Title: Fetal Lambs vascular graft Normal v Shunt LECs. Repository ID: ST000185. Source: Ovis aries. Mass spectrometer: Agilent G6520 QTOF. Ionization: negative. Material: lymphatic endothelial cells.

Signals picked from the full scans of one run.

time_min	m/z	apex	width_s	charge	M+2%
2.32	418.885	1.0e3	7	-	-
2.32	484.938	9.1e2	11	-	-
2.32	250.145	8.4e2	28	-	-
2.34	420.886	9.6e2	6	-	-
2.34	181.008	8.7e2	10	-	-
2.36	207.138	8.5e2	7	-	-
2.39	243.966	1.3e3	19	-	-
2.39	297.245	1.3e3	10	-	-
2.39	228.939	1.2e3	7	-	-
2.39	418.891	1.2e3	9	-	-
2.39	334.897	8.0e2	13	-	-
2.41	438.860	1.4e3	13	-	-
2.41	204.913	1.1e3	14	-	-
2.41	119.134	1.1e3	13	-	-
2.41	432.907	1.1e3	12	-	-
2.41	400.872	9.2e2	7	-	-
2.41	544.961	8.6e2	19	-	-
2.42	245.041	1.6e3	6	-	-
2.42	138.943	1.4e3	14	-	-
2.42	241.972	1.0e3	18	-	-
2.42	164.998	1.0e3	8	-	-
2.42	1036.064	8.3e2	9	-	-
2.44	482.933	9.8e2	8	-	-
2.44	446.911	8.7e2	10	-	-
2.44	498.888	8.2e2	6	-	-
2.44	464.903	7.8e2	5	-	-
2.46	155.947	1.5e3	20	-	-
2.46	215.037	1.2e3	14	-	-
2.46	307.197	9.3e2	11	-	-
2.46	351.229	8.8e2	49	-	-
2.46	130.981	7.8e2	25	-	-
2.47	98.952	1.5e3	19	-	-
2.47	338.969	1.2e3	31	-	-
2.49	436.871	1.6e3	13	-	-
2.49	176.045	1.3e3	23	-	-
2.49	1186.148	1.0e3	36	-	-
2.49	486.946	1.0e3	11	-	-
2.49	255.025	9.4e2	9	-	-
2.49	157.035	8.9e2	16	-	-
2.51	184.961	1.4e3	33	-	-
2.51	187.100	1.2e3	9	-	-
2.51	444.923	1.1e3	16	-	-
2.51	522.923	9.0e2	14	-	-
2.51	411.854	8.9e2	11	-	-
2.51	115.038	8.6e2	19	-	-
2.51	301.994	8.6e2	13	-	-
2.51	134.972	8.4e2	21	-	-
2.51	174.985	8.1e2	14	-	-
2.51	196.982	7.9e2	16	-	-
2.52	691.974	1.5e3	138	-	-
2.52	430.913	1.2e3	21	-	-
2.52	159.015	9.8e2	16	-	-
2.52	462.896	9.7e2	8	-	-
2.52	520.930	9.5e2	30	-	-
2.52	496.909	9.1e2	4	-	-
2.52	299.255	7.8e2	5	-	-
2.54	205.901	1.3e3	13	-	-
2.54	373.253	1.1e3	20	-	-
2.54	419.887	1.1e3	15	-	-
2.54	755.985	1.1e3	23	-	-
2.54	222.923	9.3e2	14	-	-
2.54	226.954	8.4e2	27	-	-
2.56	336.971	1.5e3	22	-	-
2.56	177.037	9.8e2	9	-	-
2.57	247.052	1.5e3	12	-	-
2.57	187.096	1.4e3	4	-	-
2.57	269.243	1.4e3	7	-	-
2.57	245.038	1.3e3	5	-	-
2.57	289.968	1.1e3	19	-	-
2.57	208.071	9.6e2	7	-	-
2.57	173.117	8.4e2	18	-	-
2.57	581.953	8.1e2	7	-	-
2.57	285.037	7.9e2	6	-	-
2.57	388.831	7.8e2	14	-	-
2.59	158.919	1.4e3	24	-	-
2.59	207.136	7.9e2	9	-	-
2.61	176.983	1.5e3	25	-	-
2.61	1017.983	1.4e3	23	-	-
2.61	494.922	1.2e3	27	-	-
2.61	288.972	1.2e3	32	-	-
2.61	492.930	1.2e3	25	-	-
2.61	211.134	1.1e3	15	-	-
2.61	392.846	1.0e3	27	-	-
2.61	303.992	9.2e2	18	-	-
2.61	396.841	9.0e2	14	-	-
2.61	323.116	8.9e2	9	-	-
2.61	998.011	8.4e2	26	-	-
2.61	265.925	8.0e2	10	-	-
2.61	398.836	7.7e2	9	-	-
2.62	297.241	1.4e3	18	-	-
2.62	203.904	1.3e3	19	-	-
2.62	363.007	1.2e3	5	-	-
2.62	436.881	1.1e3	9	-	-
2.62	110.978	1.1e3	17	-	-
2.62	335.223	1.0e3	28	-	-
2.62	504.945	1.0e3	21	-	-
2.62	581.959	9.8e2	30	-	-
2.62	317.143	9.5e2	8	-	-
2.62	185.154	9.4e2	12	-	-
2.62	239.067	9.1e2	7	-	-
